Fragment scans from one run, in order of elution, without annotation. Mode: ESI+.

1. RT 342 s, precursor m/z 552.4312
peak_mz,intensity %
194.9982,14
197.0154,100
198.0156,12
198.9958,41
213.0103,100
214.0124,9
214.9890,45
215.0299,9
217.0049,35
229.0052,96
231.0217,41
232.9971,85
247.0153,96
248.0184,14
282.2819,15
295.1276,10
296.2953,13
298.3504,20
309.1404,18
517.3931,51
518.3902,9
550.6305,83

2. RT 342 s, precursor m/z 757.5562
peak_mz,intensity %
81.0783,3
95.0928,6
184.0789,4
239.1592,4
240.9877,4
255.0015,24
255.9991,3
257.0167,9
271.0013,8
273.0115,8
274.0077,4
395.2924,100
396.2947,29
397.2903,10
567.4182,7
641.4057,3
739.5150,14
740.5115,9
741.5226,3
755.4542,4
755.5401,16
757.5569,14

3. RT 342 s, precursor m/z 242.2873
peak_mz,intensity %
85.1096,6
95.0650,5
109.0530,6
113.0206,28
113.0384,5
114.0270,8
115.0145,13
119.0380,7
129.0527,47
131.0297,9
133.0219,10
137.0586,4
145.0471,17
147.0424,8
157.0613,5
160.9708,5
167.0643,7
169.0831,6
216.1242,5
223.1617,6
227.1424,7
242.2872,100

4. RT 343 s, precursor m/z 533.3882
peak_mz,intensity %
194.9990,18
197.0152,87
198.0152,16
198.9998,12
213.0101,96
214.0072,14
214.9904,24
217.0038,17
229.0038,72
230.0039,16
231.0177,38
233.0007,34
247.0150,82
248.0144,24
249.0118,12
281.2983,11
282.2808,100
283.2878,16
309.1411,13
421.2650,11
517.3943,13
518.3965,9

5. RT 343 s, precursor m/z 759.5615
peak_mz,intensity %
95.0919,3
255.0007,11
256.0058,4
257.0094,4
270.9939,4
273.0114,6
395.2467,4
395.2928,100
396.2957,25
397.2899,12
567.4249,3
739.5078,4
740.5141,11
741.5076,4
756.5484,8
757.4766,5
757.5573,10
759.5573,9

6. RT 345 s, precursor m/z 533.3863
peak_mz,intensity %
194.9998,13
197.0154,71
198.0129,11
198.9941,30
210.9939,10
213.0108,67
214.0122,9
214.9894,22
215.0205,8
217.0023,17
229.0032,74
230.0029,14
231.0195,36
232.0203,8
232.9980,43
247.0144,100
248.9993,9
282.2811,66
299.3103,10
309.1391,11
517.3940,15
518.3967,8

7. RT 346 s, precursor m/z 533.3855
peak_mz,intensity %
169.0396,7
195.0011,18
196.9807,11
197.0160,84
198.0166,11
199.0079,10
210.9949,10
213.0102,83
214.0109,11
214.9907,14
215.0232,12
217.0055,18
229.0045,100
230.0055,11
231.0205,33
232.0165,9
233.0003,23
247.0148,75
248.0139,22
249.0129,8
282.2814,54
517.3854,10

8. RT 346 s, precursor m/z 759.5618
peak_mz,intensity %
95.0920,6
184.0744,3
213.0092,4
255.0042,18
256.0038,5
257.0134,6
270.9965,11
273.0125,7
283.1639,5
395.2924,100
396.2946,41
397.2928,12
567.4298,5
739.5074,8
740.5077,10
741.5081,3
743.5165,5
755.5376,4
756.5538,8
757.4623,9
757.5471,11
759.5565,14

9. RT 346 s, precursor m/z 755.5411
peak_mz,intensity %
87.0525,4
95.0914,4
125.1021,5
254.9700,5
255.0014,30
256.0037,7
256.9889,8
257.0211,5
270.9994,14
273.0114,14
283.1758,6
289.0107,6
395.2946,100
396.2953,22
397.2944,9
627.3880,4
711.9590,4
739.5134,22
740.5119,10
741.5172,9
743.5253,3
755.5435,25

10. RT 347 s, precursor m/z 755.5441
peak_mz,intensity %
81.0777,7
227.1320,4
232.9984,4
255.0006,34
256.0027,7
257.0150,14
258.0223,4
268.9813,7
270.9962,9
273.0094,14
283.1659,9
289.0078,6
291.0110,5
395.2922,100
396.2932,27
397.2921,8
641.3940,4
739.5156,33
740.5170,13
741.5125,9
743.5161,5
755.5429,19

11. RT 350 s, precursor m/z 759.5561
peak_mz,intensity %
95.0918,4
97.1067,5
184.0753,5
255.0011,13
256.0031,6
256.9846,4
257.0135,6
268.9846,5
270.9960,6
273.0138,5
395.2919,100
396.2952,30
397.2950,5
567.4211,4
739.5231,4
740.5137,7
741.5068,8
755.5422,7
756.5396,7
757.4687,4
757.5396,8
759.5579,10

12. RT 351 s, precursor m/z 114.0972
peak_mz,intensity %
83.0653,10
85.0794,10
86.0664,24
91.0151,20
96.0841,12
114.0975,100

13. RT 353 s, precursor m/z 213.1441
peak_mz,intensity %
94.0749,17
95.0554,8
95.0725,8
97.0375,11
105.0530,14
111.0418,14
111.0918,11
112.0402,14
113.0198,33
115.0161,11
119.0674,41
129.0575,100
133.1085,13
136.0823,7
145.0519,10
172.0778,7
174.1125,10
184.0883,12
192.9837,10
195.1309,11
196.1409,9
197.1115,7

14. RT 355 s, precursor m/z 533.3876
peak_mz,intensity %
91.0653,7
179.0042,11
194.9981,10
197.0144,74
198.9932,12
199.0173,7
210.9943,17
213.0107,96
214.0145,14
214.9929,20
215.0257,10
229.0045,87
230.0039,18
231.0182,36
232.0183,12
247.0129,100
248.0184,17
249.0146,14
282.2835,25
283.2856,11
309.1325,9
531.3724,8

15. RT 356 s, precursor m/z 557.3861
peak_mz,intensity %
77.0503,17
91.0617,18
183.0155,17
195.0051,22
196.9807,19
197.0163,100
199.0059,54
201.0266,38
213.0088,85
214.9935,27
217.0043,30
229.0023,56
230.0004,19
230.9971,17
231.0201,35
233.0011,73
247.0151,76
249.0000,20
313.1515,20
517.3859,39
518.3917,15
519.3973,15

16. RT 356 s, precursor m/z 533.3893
peak_mz,intensity %
195.0017,10
195.9995,9
197.0136,97
198.9942,9
199.0113,11
210.9963,15
213.0101,74
214.0096,19
214.9843,9
215.0211,14
227.0280,13
229.0070,100
230.0080,14
231.0191,34
232.9978,10
247.0142,90
248.0143,23
249.0095,19
281.3055,10
282.2801,60
309.1370,9
531.3817,9

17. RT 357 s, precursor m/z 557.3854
peak_mz,intensity %
77.0500,15
91.0637,22
194.9979,29
197.0155,100
198.9983,48
201.0280,39
213.0098,76
214.0076,21
214.9911,38
217.0037,66
219.0030,14
229.0041,58
230.0056,18
231.0205,35
232.9986,59
247.0146,100
248.0176,14
249.0064,15
295.1246,25
517.3983,55
518.3940,15
557.3848,15

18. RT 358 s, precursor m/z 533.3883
peak_mz,intensity %
169.0383,12
194.9978,23
197.0149,100
198.0184,8
211.0327,24
212.0349,7
213.0093,100
215.0191,14
217.0071,8
229.0027,85
230.0004,12
231.0208,55
232.0195,12
233.0002,26
234.0026,8
247.0140,98
248.0189,23
250.7472,8
282.2821,33
310.1383,7
421.2745,7
531.4039,14

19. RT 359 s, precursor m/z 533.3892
peak_mz,intensity %
179.0092,9
194.9993,26
197.0139,78
198.0153,23
199.0042,9
211.0315,9
213.0103,91
214.0148,14
214.9888,15
227.0256,9
229.0041,95
230.0043,18
231.0174,50
233.0014,14
247.0151,100
248.0147,22
249.0034,11
282.2833,23
309.1363,17
421.2674,11
531.3972,9
531.5072,8

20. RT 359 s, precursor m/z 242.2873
peak_mz,intensity %
95.0237,6
107.0592,8
113.0191,44
120.0334,12
120.0865,5
129.0548,90
131.0336,9
132.0359,11
132.9999,7
136.0554,15
145.0465,13
145.0750,6
147.0423,32
148.0377,7
196.0985,8
205.1149,12
223.1685,23
225.1430,8
242.2874,100

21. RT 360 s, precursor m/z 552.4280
peak_mz,intensity %
83.0943,16
183.0171,13
197.0143,66
198.0140,19
199.0001,46
201.0289,24
210.9932,11
213.0099,27
214.0063,13
214.9866,24
215.0174,12
217.0077,20
228.9996,32
231.0200,41
232.0242,11
232.9978,37
247.0140,73
249.0060,12
298.3472,39
300.0595,11
517.3842,18
550.6287,100

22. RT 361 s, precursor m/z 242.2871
peak_mz,intensity %
77.0142,6
79.0078,9
95.0233,24
113.0223,27
115.0232,7
117.9939,6
128.9045,11
129.0205,7
129.0525,100
131.0332,17
133.0334,13
135.0871,6
145.0459,33
146.0886,8
147.0452,8
149.0172,7
159.0383,6
181.0788,7
223.1657,12
225.1435,8
227.1461,16
242.2869,72

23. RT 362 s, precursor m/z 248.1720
peak_mz,intensity %
79.0621,11
84.0522,6
96.0924,4
107.0641,31
124.0931,100
125.0963,14
148.0966,21
151.0991,6
151.1265,6
165.1101,6
207.0898,6

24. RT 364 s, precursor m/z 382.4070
peak_mz,intensity %
77.0151,7
98.9569,7
109.0351,11
127.0474,9
129.0585,6
130.9830,8
131.0324,10
139.0274,8
152.9994,9
155.0246,20
169.0373,9
171.0161,21
172.9925,6
173.0103,9
177.0548,6
251.0434,7
267.8651,7
276.1626,9
305.8708,8
336.9493,6
365.3075,11
382.4042,100

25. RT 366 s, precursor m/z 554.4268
peak_mz,intensity %
91.0640,44
197.0147,88
198.0142,22
199.0082,90
200.0078,23
201.0259,74
202.0280,17
210.9955,18
213.0102,56
214.9894,39
217.0139,45
218.0075,19
229.0048,100
231.0202,50
232.9990,41
247.0152,77
248.0145,32
313.1506,19
517.3904,53
518.3990,24
537.3981,19
551.6272,21

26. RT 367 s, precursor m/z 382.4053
peak_mz,intensity %
81.0765,8
83.0899,6
107.0537,9
109.0692,9
120.1091,8
129.0500,15
130.0605,10
137.0148,8
153.0046,7
155.0194,18
157.0544,14
170.1064,11
171.0236,19
173.0435,6
185.0747,6
215.0720,9
252.8840,7
272.9780,5
303.1352,4
323.0781,10
363.3379,8
382.4031,100

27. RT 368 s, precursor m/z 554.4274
peak_mz,intensity %
91.0646,40
183.0226,15
195.0020,21
197.0133,54
199.0125,63
201.0283,26
210.9998,22
213.0091,85
214.0153,14
214.9922,26
217.0174,52
229.0065,72
230.0063,16
230.9970,14
231.0199,34
233.0037,31
247.0150,100
248.0138,14
309.1376,17
313.1517,27
517.3934,56
551.6313,22

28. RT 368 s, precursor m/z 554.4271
peak_mz,intensity %
91.0643,20
194.9988,19
197.0163,100
199.0102,69
200.0108,20
201.0242,60
210.9937,22
213.0075,78
214.0095,19
214.9857,32
215.0305,17
217.0070,44
229.0061,66
230.0068,18
231.0141,50
232.9990,48
247.0143,64
295.1225,16
313.1501,18
425.2701,32
517.3948,26
518.3954,35

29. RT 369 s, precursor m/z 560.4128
peak_mz,intensity %
77.0487,27
91.0656,22
179.0057,24
183.0153,22
197.0161,88
199.0087,92
201.0263,58
202.0275,31
213.0105,43
214.9864,26
217.0158,45
229.0049,55
231.0217,42
232.9986,72
247.0136,53
248.0142,20
249.0157,28
282.2794,100
309.3299,20
310.3128,71
313.1482,90
517.3878,44

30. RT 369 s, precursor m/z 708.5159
peak_mz,intensity %
81.0764,31
147.1219,34
197.0144,63
217.0053,32
247.0139,67
251.0504,58
255.0020,100
256.0018,55
257.0169,32
258.9974,40
270.9954,67
273.0117,35
289.0088,34
327.0815,81
383.1446,67
384.1424,38
439.2065,95
495.2647,89
517.4022,35
551.3297,63
607.3979,53
663.4560,31

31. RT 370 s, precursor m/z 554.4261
peak_mz,intensity %
77.0483,38
91.0651,45
197.0158,64
199.0105,89
200.0140,24
201.0255,100
213.0095,25
214.9921,33
215.0242,27
229.0023,63
233.0001,64
247.0147,88
248.0144,29
295.1276,32
309.1389,26
313.1501,31
425.2773,63
426.2740,29
517.3928,99
518.3965,54
537.4001,32
551.6258,26

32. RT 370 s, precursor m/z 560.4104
peak_mz,intensity %
79.0295,20
91.0639,45
171.0168,19
183.0158,19
194.9999,19
197.0126,32
199.0115,100
200.0080,40
201.0253,98
213.0090,44
214.9917,30
217.0194,58
229.0087,32
231.0144,39
233.0000,32
247.0163,65
282.2808,90
310.3102,32
311.1333,25
313.1498,58
425.2653,19
517.3893,45

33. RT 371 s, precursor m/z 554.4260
peak_mz,intensity %
75.0335,29
77.0491,29
79.0288,25
171.0168,37
195.0023,23
197.0146,77
199.0103,69
201.0246,74
203.0239,21
213.0102,73
214.9906,49
217.0197,60
229.0046,83
231.0209,44
231.9868,22
233.0017,39
247.0145,100
248.0149,21
311.1305,34
313.1541,50
425.2862,22
517.3926,56

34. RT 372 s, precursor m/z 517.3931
peak_mz,intensity %
183.0017,20
194.9998,21
196.9778,12
197.0153,100
198.0134,12
198.9963,57
199.9955,9
210.9940,12
213.0096,100
214.0090,11
214.9890,50
215.0270,16
217.0042,53
229.0051,87
231.0186,45
232.0184,10
232.9993,74
233.9991,13
234.9972,10
247.0151,92
248.0125,18
517.3876,11

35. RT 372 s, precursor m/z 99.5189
peak_mz,intensity %
74.9457,37
88.0090,41
92.9548,26
97.0188,100
98.0133,29

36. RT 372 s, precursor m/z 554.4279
peak_mz,intensity %
77.0489,39
91.0634,90
171.0190,29
195.0015,29
197.0145,60
199.0100,98
201.0257,97
213.0111,93
214.9886,41
217.0215,89
229.0044,43
230.9982,31
231.0159,53
233.0022,59
247.0160,79
249.0092,29
295.1253,28
313.1484,46
425.2788,42
517.3953,100
518.4005,40
519.4138,43

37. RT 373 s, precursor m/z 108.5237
peak_mz,intensity %
75.0055,15
76.9424,14
84.0111,20
87.0196,20
90.9593,13
92.9885,5
93.0141,21
96.0217,12
97.0154,85
98.0166,21
105.0069,11
105.0245,27
106.0196,100
107.0166,11

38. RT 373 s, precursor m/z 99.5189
peak_mz,intensity %
88.0100,32
92.9536,14
94.9521,8
96.0148,17
97.0174,100
98.0146,54

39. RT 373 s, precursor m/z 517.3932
peak_mz,intensity %
180.9858,16
182.9997,16
194.9987,22
197.0147,92
198.0123,11
198.9947,50
210.9950,20
213.0084,91
214.0067,15
214.9895,49
217.0046,44
229.0045,100
230.0052,15
231.0177,36
232.9992,70
234.0005,11
247.0147,93
248.0146,25
249.0104,11
295.1193,10
309.1377,10
517.3943,28

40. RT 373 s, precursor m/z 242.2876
peak_mz,intensity %
85.1095,7
93.0435,9
95.0243,8
113.0210,26
124.0075,14
129.0391,10
129.0565,36
130.8961,7
133.0212,10
141.1137,9
145.0474,10
168.0985,14
177.0894,9
201.9635,8
207.1247,9
210.9047,10
210.9258,10
218.0601,8
224.1669,8
238.9227,10
239.9486,17
242.2896,100

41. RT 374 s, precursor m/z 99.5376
peak_mz,intensity %
74.9452,21
85.9065,12
92.9540,10
97.0156,100
98.0083,15

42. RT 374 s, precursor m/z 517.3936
peak_mz,intensity %
182.9992,14
195.0007,17
196.9775,11
197.0155,80
198.0193,16
198.9952,46
210.9928,10
213.0099,91
214.0133,14
214.9912,42
215.0205,12
215.9950,10
217.0084,35
229.0037,80
230.0048,15
231.0190,36
232.9995,59
247.0147,100
248.0126,17
248.9977,11
295.1203,10
517.3896,16

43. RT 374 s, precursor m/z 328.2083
peak_mz,intensity %
77.0494,53
79.0318,38
146.0119,41
152.9918,32
155.0014,39
155.0227,61
162.0060,39
171.0164,78
172.9945,32
186.9978,60
197.0174,48
213.0115,67
214.9861,32
226.9716,34
229.0042,100
230.9684,52
232.9944,48
244.9871,55
247.0132,84
258.1388,32
305.1894,48
314.1971,48

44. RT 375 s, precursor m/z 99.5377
peak_mz,intensity %
74.9448,26
76.9384,5
88.0106,10
89.0103,8
92.9547,20
96.0157,5
96.9713,4
97.0157,100
97.0350,22
98.0173,16

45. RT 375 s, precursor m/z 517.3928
peak_mz,intensity %
180.9872,20
190.9620,12
195.0002,14
196.9794,17
197.0156,100
198.9954,44
199.9955,12
213.0112,84
214.0094,20
214.9888,61
215.9907,13
217.0049,37
218.0016,16
229.0046,90
230.0060,14
231.0165,31
232.9992,56
233.9999,18
247.0154,69
248.0162,17
248.9956,18
517.3920,19

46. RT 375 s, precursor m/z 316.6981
peak_mz,intensity %
84.9663,100
102.1002,13
102.9755,44
149.0217,16
163.0091,13
170.9691,13
171.0176,14
187.0055,12
212.9233,18
214.9178,13
214.9939,28
229.0083,13
230.9357,14
231.0142,23
232.9355,15
232.9981,20
233.9962,14
247.0113,13
257.9241,16
288.9037,18
305.2005,15
306.1936,24

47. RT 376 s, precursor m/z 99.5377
peak_mz,intensity %
74.9452,9
75.9413,4
84.8745,5
87.0033,5
88.0115,20
88.0296,16
90.9569,4
96.0131,5
97.0162,100
98.0143,17

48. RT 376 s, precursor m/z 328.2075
peak_mz,intensity %
77.0502,63
146.9995,48
154.9976,31
162.0070,57
171.0197,46
186.9969,85
197.0165,43
198.9997,45
213.0091,85
214.9929,40
226.9766,33
229.0057,46
230.9746,58
231.0154,32
232.9954,56
247.0158,95
248.0062,39
305.1907,100
306.1893,38
306.6927,37
314.1990,44
315.1917,70

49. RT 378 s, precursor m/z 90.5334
peak_mz,intensity %
79.0263,22
84.0095,13
84.9528,10
86.0287,20
88.0302,100

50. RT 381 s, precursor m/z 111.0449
peak_mz,intensity %
87.0109,17
88.0120,12
88.0282,4
96.0169,28
97.0170,77
97.0340,15
98.0148,9
102.9633,6
106.0208,100
107.0182,18

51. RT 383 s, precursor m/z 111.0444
peak_mz,intensity %
79.0267,4
87.0109,11
88.0101,9
88.0302,15
89.0108,4
90.9546,7
96.0160,29
97.0161,40
97.0378,5
98.0152,10
105.0212,11
106.0207,100
107.0195,22
108.0210,4

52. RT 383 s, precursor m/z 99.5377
peak_mz,intensity %
74.9453,32
80.0043,17
86.0225,15
88.0107,17
88.0320,52
90.9555,33
92.9431,19
94.9516,20
95.9929,14
96.0156,100
96.9183,21
96.9953,14
97.0146,78
97.0329,51
97.9936,15
98.0138,23

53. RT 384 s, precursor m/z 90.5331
peak_mz,intensity %
79.9901,5
86.0299,8
87.0094,28
88.0310,100

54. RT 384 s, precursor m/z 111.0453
peak_mz,intensity %
87.0117,18
88.0112,16
88.0305,10
89.0337,3
90.9569,7
96.0161,27
97.0162,71
98.0147,15
102.9609,4
105.0218,14
106.0211,100
107.0179,28
108.9642,5

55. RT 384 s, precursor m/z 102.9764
peak_mz,intensity %
74.9836,4
77.0237,9
79.0260,19
84.9685,9
86.0270,18
88.0298,70
90.9545,5
95.0290,4
97.0349,100
98.0350,9

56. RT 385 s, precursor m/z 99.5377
peak_mz,intensity %
74.9425,16
87.0159,10
88.0056,10
88.0149,10
88.0279,20
90.9540,19
95.0067,14
96.0155,37
97.0168,100
97.0360,55

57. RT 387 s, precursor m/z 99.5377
peak_mz,intensity %
74.9442,29
77.0223,29
87.0112,52
88.0105,24
88.0298,74
90.9539,89
94.0097,13
94.1027,27
96.0182,74
97.0141,100
97.0337,41
98.0166,22

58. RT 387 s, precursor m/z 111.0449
peak_mz,intensity %
77.9726,3
87.0112,29
88.0128,14
88.0305,19
90.9555,8
96.0158,50
97.0167,78
97.0345,10
98.0147,15
102.9602,4
103.8840,3
105.0201,24
106.0208,100
107.0177,28
108.9649,14

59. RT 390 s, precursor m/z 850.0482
peak_mz,intensity %
84.0884,12
86.1023,22
92.0363,8
110.0785,14
120.0811,10
129.1124,13
175.9890,12
184.0841,16
232.1109,8
240.1334,13
245.9390,15
246.9296,13
318.9499,10
319.9322,8
357.4250,9
359.9571,8
523.9759,8
563.9554,11
675.9760,17
807.9036,8
807.9965,100
808.9926,19

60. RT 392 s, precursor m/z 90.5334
peak_mz,intensity %
76.9788,14
78.1003,12
87.0120,18
88.0304,100

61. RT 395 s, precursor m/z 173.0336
peak_mz,intensity %
79.0044,6
84.9646,20
88.0203,6
89.9454,8
97.0131,32
99.0090,47
106.0334,10
107.9526,8
108.9192,7
116.0228,9
120.9618,6
122.0247,100
123.0281,6
125.0087,6
127.0072,29
132.0122,6
144.9705,7
148.9781,8
149.9518,7
150.0194,65
150.9869,7
163.9684,7

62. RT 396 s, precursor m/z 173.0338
peak_mz,intensity %
75.9964,6
79.0100,8
84.9674,37
88.9583,6
97.0155,36
99.0091,56
107.9573,10
115.0228,8
117.0193,10
122.0251,100
123.0371,9
125.9649,11
127.0049,19
131.9385,10
132.0098,6
140.0341,6
141.9596,6
145.0135,7
148.9813,11
150.0171,38
153.9645,7
168.9899,7

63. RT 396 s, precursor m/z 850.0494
peak_mz,intensity %
84.0517,11
84.0888,13
86.1007,12
110.0768,19
120.0883,20
129.1070,27
136.0787,11
167.1212,7
182.9751,8
183.1513,13
183.9617,8
184.0820,11
195.1176,7
245.9385,12
317.9466,13
543.9621,11
551.2737,9
601.2012,7
675.9823,8
695.9714,7
808.0006,100
809.0148,7

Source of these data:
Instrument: impact
Method: aqueous extract, LC-MS positive
Run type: blank
Project: Leishmania major ear infection Apr 2017
Repository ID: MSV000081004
